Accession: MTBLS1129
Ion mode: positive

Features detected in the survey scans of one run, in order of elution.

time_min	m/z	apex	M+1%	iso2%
0.33	730.728	1.6e4	-	-
0.33	260.899	1.5e4	-	-
0.33	866.706	1.2e4	-	-
0.33	326.889	1.2e4	-	-
0.33	564.802	1.2e4	-	-
0.33	444.798	1.1e4	-	-
0.33	882.678	1.1e4	-	-
0.33	766.766	1.1e4	-	-
0.33	580.776	1.0e4	-	-
0.33	387.009	1.0e4	-	-
0.33	648.765	9.9e3	-	-
0.33	360.836	8.9e3	-	-
0.33	682.806	8.8e3	-	-
0.33	732.729	7.1e3	-	-
0.33	106.950	6.9e3	-	-
0.33	367.966	6.2e3	-	-
0.33	598.847	6.1e3	-	-
0.33	396.876	5.2e3	-	-
0.34	235.059	5.7e4	-	-
0.34	253.030	1.1e4	-	-
0.34	234.075	8.4e3	-	-
0.34	239.921	6.0e4	-	-
0.34	212.853	3.4e4	-	-
0.34	196.878	2.8e4	-	-
0.35	364.908	4.3e4	-	-
0.35	203.933	1.7e4	-	-
0.35	366.905	1.3e4	-	-
0.35	180.904	1.0e4	-	-
0.35	298.067	9.8e3	-	-
0.35	196.118	5.4e4	-	-
0.35	206.056	5.4e4	-	-
0.35	348.933	4.4e4	-	-
0.35	332.959	3.1e4	-	-
0.35	156.076	2.9e4	-	-
0.35	185.959	2.5e4	-	-
0.35	495.933	2.5e4	-	-
0.35	110.070	2.2e4	-	-
0.35	158.092	2.0e4	-	-
0.35	169.985	1.9e4	-	-
0.35	369.028	1.8e4	-	-
